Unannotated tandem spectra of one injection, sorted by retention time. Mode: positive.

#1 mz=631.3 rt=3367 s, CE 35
333.3  2%; 335.1  2%; 365.3  5%; 387.2  6%; 567.3  9%; 599.3  100%

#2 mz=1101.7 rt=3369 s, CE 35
339.2  4%; 391.3  3%; 485.3  10%; 486.1  8%; 504.2  6%; 514.3  2%; 598.4  2%; 607.4  8%; 632.3  3%; 647.3  24%; 665.4  100%; 745.3  3%; 833.3  4%; 834.5  4%; 859.4  3%; 891.5  7%; 892.4  5%; 970.5  3%; 988.5  4%; 1043.5  23%; 1083.6  23%

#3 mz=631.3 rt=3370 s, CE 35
365.3  5%; 387.2  7%; 403.2  2%; 419.3  3%; 567.2  8%; 599.3  100%

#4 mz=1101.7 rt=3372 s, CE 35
339.2  4%; 372.4  4%; 391.2  4%; 485.2  15%; 486.3  7%; 504.3  5%; 514.3  3%; 536.4  3%; 583.1  3%; 598.5  2%; 607.3  6%; 619.2  2%; 632.4  2%; 647.3  33%; 665.3  100%; 745.4  3%; 891.3  6%; 892.5  5%; 970.4  3%; 988.5  4%; 1043.4  28%; 1083.7  25%

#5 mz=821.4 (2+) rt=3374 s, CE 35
478.4  19%; 648.5  17%; 668.5  48%; 676.9  33%; 682.5  74%; 690.8  17%; 725.1  30%; 733.6  27%; 738.7  31%; 798.9  19%; 799.6  15%; 804.2  57%; 804.9  30%; 812.7  100%; 962.5  14%; 1133.5  37%; 1169.5  32%; 1170.5  21%; 1226.5  48%; 1227.5  27%; 1246.5  34%; 1247.6  18%

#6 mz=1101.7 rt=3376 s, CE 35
339.3  11%; 391.2  2%; 485.3  19%; 486.4  5%; 504.4  4%; 514.2  3%; 598.2  3%; 607.3  7%; 632.3  4%; 637.1  2%; 647.3  23%; 665.4  100%; 891.4  7%; 892.5  4%; 970.6  3%; 988.4  2%; 1043.3  17%; 1044.0  2%; 1073.6  4%; 1083.7  29%

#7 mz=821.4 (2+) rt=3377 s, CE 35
478.3  13%; 577.4  13%; 648.3  18%; 668.5  53%; 682.5  70%; 691.0  19%; 701.9  15%; 724.9  21%; 733.6  31%; 738.9  27%; 799.0  20%; 804.1  51%; 812.7  100%; 813.5  18%; 1133.5  27%; 1134.4  17%; 1141.5  13%; 1169.6  33%; 1226.5  41%; 1227.5  22%; 1246.5  32%; 1247.5  26%

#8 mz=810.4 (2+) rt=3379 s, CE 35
308.2  3%; 421.2  3%; 439.3  3%; 665.8  19%; 666.5  6%; 671.2  4%; 680.0  76%; 722.6  23%; 727.7  8%; 736.4  100%; 737.0  45%; 787.9  21%; 788.5  9%; 793.1  11%; 793.9  3%; 994.4  7%; 1065.5  13%; 1066.5  4%; 1164.5  27%; 1165.5  11%; 1221.5  14%; 1222.6  4%

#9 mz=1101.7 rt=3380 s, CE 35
339.3  5%; 388.1  2%; 391.3  3%; 485.3  18%; 486.3  9%; 514.3  3%; 598.5  3%; 607.4  17%; 632.3  7%; 647.3  25%; 665.2  100%; 745.5  3%; 834.4  3%; 859.4  2%; 875.4  2%; 891.3  5%; 892.4  7%; 970.4  6%; 988.6  2%; 1043.4  20%; 1073.2  4%; 1083.7  32%

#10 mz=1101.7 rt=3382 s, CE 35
339.2  5%; 485.4  11%; 486.3  6%; 504.3  3%; 536.3  2%; 598.2  2%; 607.3  9%; 619.5  3%; 637.5  2%; 647.4  30%; 665.4  100%; 778.2  2%; 833.4  2%; 834.2  2%; 891.3  8%; 892.6  4%; 970.4  5%; 988.6  2%; 1043.4  14%; 1073.5  4%; 1083.5  33%

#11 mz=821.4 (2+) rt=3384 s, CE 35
478.3  18%; 577.3  16%; 659.6  19%; 668.6  43%; 677.1  27%; 682.5  100%; 691.0  39%; 702.2  21%; 739.1  40%; 798.9  21%; 803.8  33%; 804.4  53%; 812.7  86%; 962.5  20%; 1070.4  15%; 1133.5  30%; 1169.4  29%; 1170.5  25%; 1226.4  40%; 1227.5  25%; 1246.5  36%; 1247.6  23%

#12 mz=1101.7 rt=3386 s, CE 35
339.3  5%; 391.2  3%; 485.4  16%; 486.3  7%; 514.3  3%; 607.4  5%; 632.3  4%; 647.3  23%; 665.3  100%; 745.0  3%; 859.4  4%; 891.3  8%; 892.3  8%; 970.5  7%; 988.7  2%; 1043.3  15%; 1073.6  3%; 1083.6  21%

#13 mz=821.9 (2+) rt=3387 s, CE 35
478.2  21%; 648.4  18%; 668.5  48%; 677.1  20%; 682.4  66%; 683.4  17%; 691.1  27%; 702.1  21%; 725.0  17%; 733.6  27%; 738.8  28%; 799.1  26%; 804.3  52%; 805.1  37%; 812.7  100%; 813.7  23%; 1133.7  24%; 1134.5  17%; 1169.5  27%; 1170.5  18%; 1226.6  33%; 1246.6  40%

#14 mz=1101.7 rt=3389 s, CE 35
339.2  6%; 372.4  3%; 391.3  3%; 485.4  16%; 486.3  9%; 504.3  5%; 607.2  8%; 632.4  3%; 647.3  29%; 665.3  100%; 712.7  2%; 730.4  2%; 745.2  4%; 873.8  3%; 891.3  6%; 892.4  8%; 970.4  4%; 988.5  2%; 1043.5  31%; 1083.7  22%

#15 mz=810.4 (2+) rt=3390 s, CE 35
308.2  3%; 456.3  2%; 666.0  16%; 680.0  57%; 722.6  15%; 727.4  2%; 728.0  4%; 736.5  100%; 787.9  15%; 788.5  6%; 792.8  5%; 793.6  7%; 994.5  4%; 1065.5  9%; 1066.5  4%; 1164.5  21%; 1165.6  7%; 1221.6  10%; 1222.6  3%

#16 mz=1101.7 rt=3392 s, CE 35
339.2  3%; 391.4  3%; 485.3  15%; 486.3  9%; 504.4  3%; 607.4  9%; 632.1  3%; 637.3  3%; 647.3  23%; 665.4  100%; 745.2  7%; 859.3  2%; 891.3  7%; 892.3  3%; 970.6  3%; 988.5  4%; 1043.4  19%; 1073.5  3%; 1083.5  26%

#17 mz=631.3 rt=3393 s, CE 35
365.3  5%; 387.2  6%; 419.2  3%; 567.3  5%; 599.2  100%

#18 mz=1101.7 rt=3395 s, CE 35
357.0  4%; 391.4  6%; 485.3  12%; 486.2  6%; 504.3  3%; 514.3  3%; 536.3  5%; 607.4  9%; 632.3  3%; 647.3  21%; 665.4  100%; 745.4  3%; 833.9  3%; 859.6  3%; 891.3  4%; 892.3  3%; 930.2  2%; 970.3  2%; 988.4  5%; 1043.4  23%; 1073.7  2%; 1083.5  25%

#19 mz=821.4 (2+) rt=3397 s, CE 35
478.2  20%; 668.6  64%; 673.8  19%; 677.2  20%; 682.5  76%; 691.0  19%; 725.2  19%; 733.6  37%; 739.0  55%; 747.6  18%; 799.2  33%; 804.2  49%; 804.9  24%; 812.7  100%; 813.5  22%; 1133.5  31%; 1169.4  36%; 1170.5  19%; 1226.5  45%; 1227.5  26%; 1246.6  38%; 1247.5  17%

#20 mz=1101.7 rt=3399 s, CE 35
339.2  5%; 391.3  3%; 485.3  16%; 486.2  5%; 514.3  3%; 607.2  10%; 632.3  2%; 647.3  25%; 665.4  100%; 730.2  2%; 745.4  3%; 873.4  3%; 891.5  2%; 892.5  6%; 970.5  4%; 988.5  3%; 1043.5  21%; 1083.6  21%

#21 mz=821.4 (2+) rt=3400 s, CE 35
396.3  16%; 478.2  17%; 668.5  60%; 676.9  19%; 682.5  65%; 690.8  16%; 693.5  16%; 701.8  19%; 738.9  37%; 747.5  17%; 804.3  43%; 805.0  18%; 812.8  100%; 962.4  20%; 1070.4  16%; 1133.5  42%; 1169.5  31%; 1170.5  20%; 1226.5  44%; 1227.6  21%; 1246.6  45%; 1247.7  16%

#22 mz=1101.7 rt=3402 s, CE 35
339.2  5%; 372.2  2%; 391.2  2%; 485.3  12%; 486.2  6%; 504.3  2%; 514.4  3%; 607.3  10%; 632.4  4%; 647.3  26%; 665.3  100%; 712.3  2%; 730.6  3%; 745.4  3%; 833.2  2%; 891.5  7%; 892.4  6%; 970.4  5%; 988.3  6%; 1043.4  17%; 1073.6  3%; 1083.6  28%

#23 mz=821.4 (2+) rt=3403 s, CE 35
478.3  21%; 648.5  16%; 660.0  15%; 668.3  19%; 669.2  18%; 682.5  80%; 702.0  19%; 739.1  45%; 799.0  24%; 804.1  37%; 805.0  33%; 812.7  100%; 813.5  37%; 962.5  16%; 1133.5  21%; 1134.5  26%; 1169.5  37%; 1170.5  15%; 1226.5  41%; 1227.5  20%; 1246.5  28%; 1247.8  15%

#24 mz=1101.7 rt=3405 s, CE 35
339.1  3%; 485.2  14%; 486.3  9%; 504.4  6%; 536.3  4%; 598.4  4%; 607.3  4%; 632.3  6%; 637.3  4%; 647.4  26%; 665.3  100%; 859.5  2%; 873.5  2%; 875.3  2%; 891.4  7%; 892.4  11%; 970.5  5%; 988.5  6%; 1043.6  18%; 1073.7  5%; 1083.7  27%

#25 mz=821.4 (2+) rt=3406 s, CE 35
478.3  24%; 659.9  26%; 668.4  32%; 669.0  37%; 676.9  21%; 682.3  65%; 683.0  20%; 702.5  21%; 725.0  20%; 734.0  21%; 738.8  43%; 739.5  28%; 798.9  23%; 804.2  94%; 812.7  100%; 1133.3  27%; 1134.5  21%; 1169.5  45%; 1170.5  22%; 1226.5  53%; 1246.6  35%; 1247.5  20%

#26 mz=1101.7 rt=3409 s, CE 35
339.2  7%; 357.2  4%; 485.3  19%; 486.3  11%; 504.3  2%; 514.4  4%; 536.4  2%; 598.5  4%; 607.3  10%; 632.4  7%; 647.3  39%; 665.3  100%; 712.3  2%; 891.5  7%; 892.4  8%; 970.5  8%; 988.6  3%; 1043.4  23%; 1073.7  2%; 1083.5  39%

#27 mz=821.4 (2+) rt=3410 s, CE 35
478.2  13%; 668.5  40%; 682.3  41%; 683.0  33%; 691.0  20%; 702.0  14%; 725.0  16%; 733.6  20%; 739.1  33%; 799.1  16%; 804.2  41%; 805.0  20%; 812.7  100%; 813.5  22%; 1133.5  23%; 1134.5  13%; 1169.5  26%; 1170.5  14%; 1226.6  34%; 1227.6  16%; 1246.7  22%; 1247.6  17%

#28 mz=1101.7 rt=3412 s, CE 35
339.3  8%; 357.2  3%; 391.2  3%; 485.3  14%; 486.2  8%; 504.2  4%; 536.1  3%; 598.6  3%; 607.3  8%; 619.4  3%; 632.4  3%; 647.3  28%; 665.3  100%; 833.4  4%; 834.3  4%; 859.2  3%; 891.5  6%; 892.5  4%; 970.6  4%; 988.5  3%; 1043.5  16%; 1083.7  24%

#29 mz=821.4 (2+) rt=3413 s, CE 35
478.3  19%; 648.5  17%; 668.5  51%; 677.5  16%; 682.5  85%; 691.1  26%; 693.5  17%; 702.2  16%; 725.1  20%; 733.7  26%; 739.0  26%; 798.9  21%; 803.8  18%; 804.5  34%; 812.7  100%; 813.5  19%; 962.5  20%; 1169.4  46%; 1226.5  44%; 1227.6  24%; 1246.7  41%; 1247.7  18%

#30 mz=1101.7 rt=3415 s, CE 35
339.3  4%; 357.3  2%; 391.3  2%; 485.3  15%; 486.3  5%; 504.2  3%; 598.4  3%; 607.4  10%; 619.5  2%; 632.5  4%; 647.4  26%; 665.3  100%; 745.3  4%; 834.3  2%; 891.3  5%; 892.3  5%; 970.3  3%; 1043.4  20%; 1073.4  2%; 1083.1  3%; 1083.7  27%

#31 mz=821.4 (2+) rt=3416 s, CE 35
478.4  21%; 660.1  22%; 668.5  37%; 677.0  36%; 682.6  69%; 691.1  28%; 702.0  19%; 725.0  20%; 733.6  30%; 739.1  35%; 804.2  30%; 805.1  25%; 812.7  100%; 813.4  24%; 1133.5  26%; 1134.6  17%; 1169.5  34%; 1170.5  15%; 1226.5  31%; 1227.5  23%; 1246.6  35%; 1247.7  22%

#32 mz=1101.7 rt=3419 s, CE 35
339.2  6%; 485.3  11%; 486.2  8%; 504.2  2%; 514.2  3%; 607.4  8%; 619.3  4%; 632.4  6%; 647.3  30%; 665.2  100%; 834.5  2%; 891.4  8%; 892.3  6%; 970.5  5%; 988.5  3%; 1043.3  17%; 1073.5  3%; 1083.6  25%

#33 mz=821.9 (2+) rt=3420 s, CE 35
396.2  21%; 421.3  15%; 478.4  23%; 668.5  37%; 676.9  20%; 682.6  100%; 702.1  26%; 725.1  28%; 733.9  32%; 739.1  37%; 791.6  22%; 799.1  34%; 804.4  67%; 812.7  96%; 813.4  34%; 1133.5  27%; 1169.5  37%; 1170.5  21%; 1226.5  38%; 1227.6  23%; 1246.6  38%; 1247.6  19%

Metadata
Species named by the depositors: Jatropha curcas
MS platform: LTQ-FT (Thermo Fisher Scientific)
Sample: isolate: KDRI2022_MSR1_SSP003; organism: Jatropha curcas; tissue: leaf
Dataset: Jatropha curcas leaf metabolite analysis
Repository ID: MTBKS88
